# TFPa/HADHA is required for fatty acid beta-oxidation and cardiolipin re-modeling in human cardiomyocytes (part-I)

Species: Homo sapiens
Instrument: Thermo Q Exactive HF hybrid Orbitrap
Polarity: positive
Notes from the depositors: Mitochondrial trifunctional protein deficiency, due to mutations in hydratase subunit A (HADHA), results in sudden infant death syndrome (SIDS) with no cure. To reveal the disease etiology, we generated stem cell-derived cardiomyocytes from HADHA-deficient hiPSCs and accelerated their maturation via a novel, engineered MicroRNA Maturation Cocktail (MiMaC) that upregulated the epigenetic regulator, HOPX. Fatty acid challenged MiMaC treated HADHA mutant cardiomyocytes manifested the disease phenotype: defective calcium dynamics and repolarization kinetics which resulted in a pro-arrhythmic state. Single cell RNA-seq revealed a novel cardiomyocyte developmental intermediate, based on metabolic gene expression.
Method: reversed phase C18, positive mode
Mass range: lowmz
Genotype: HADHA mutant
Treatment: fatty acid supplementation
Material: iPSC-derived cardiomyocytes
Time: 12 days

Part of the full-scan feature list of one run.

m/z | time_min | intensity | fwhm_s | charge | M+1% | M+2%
933.8659 | 10.76 | 1.5e6 | 6 | - | - | -
910.8225 | 10.77 | 3.0e6 | 6 | 1 | 69 | -
923.7454 | 10.77 | 1.0e6 | 2 | - | - | -
694.6488 | 10.77 | 7.8e5 | 4 | - | - | -
943.8429 | 10.77 | 6.8e5 | 6 | - | - | -
958.8779 | 10.78 | 1.6e6 | 6 | 1 | 54 | -
807.7614 | 10.78 | 4.9e5 | 3 | - | - | -
944.8597 | 10.79 | 4.6e5 | 5 | - | - | -
912.8290 | 10.79 | 8.4e5 | 5 | - | - | -
806.7606 | 10.79 | 4.9e5 | 4 | - | - | -
924.7479 | 10.79 | 3.7e5 | 6 | - | - | -
601.5183 | 10.79 | 3.2e5 | 2 | - | - | -
1030.8786 | 10.80 | 2.5e6 | 7 | 1 | 61 | 30
858.7910 | 10.80 | 2.5e6 | 5 | - | - | -
832.7755 | 10.80 | 1.3e6 | 5 | 1 | 66 | -
910.7792 | 10.80 | 2.5e5 | 6 | - | - | -
889.7625 | 10.81 | 3.0e5 | 4 | - | - | -
936.8384 | 10.82 | 7.8e5 | 6 | - | - | -
1048.9261 | 10.83 | 3.5e5 | 5 | 1 | 95 | -
863.7459 | 10.83 | 3.0e5 | 2 | - | - | -
965.7318 | 10.83 | 2.8e5 | 5 | - | - | -
1010.8234 | 10.83 | 2.5e5 | 4 | - | - | -
350.2543 | 10.83 | 2.5e5 | 8 | - | - | -
194.1174 | 10.83 | 2.5e5 | 4 | - | - | -
859.7940 | 10.84 | 1.6e6 | 6 | - | - | -
966.8470 | 10.84 | 6.6e5 | 6 | 1 | 77 | -
992.8619 | 10.84 | 4.4e5 | 5 | - | - | -
1033.8893 | 10.84 | 2.3e5 | 6 | - | - | -
720.6656 | 10.85 | 1.5e6 | 4 | 1 | 47 | 23
949.7615 | 10.85 | 5.8e5 | 10 | - | - | -
1056.8962 | 10.85 | 8.3e5 | 6 | - | - | -
928.7220 | 10.85 | 6.7e5 | 4 | - | - | -
130.1612 | 10.85 | 5.3e5 | 27 | - | - | -
991.7462 | 10.85 | 3.3e5 | 6 | - | - | -
1058.9021 | 10.86 | 3.2e5 | 5 | - | - | -
152.0472 | 10.86 | 2.3e5 | 6 | - | - | -
279.1523 | 10.87 | 6.9e5 | 7 | - | - | -
125.1073 | 10.87 | 6.4e5 | 20 | - | - | -
232.4619 | 10.87 | 4.5e5 | 11 | - | - | -
782.7596 | 10.87 | 4.1e5 | 4 | - | - | -
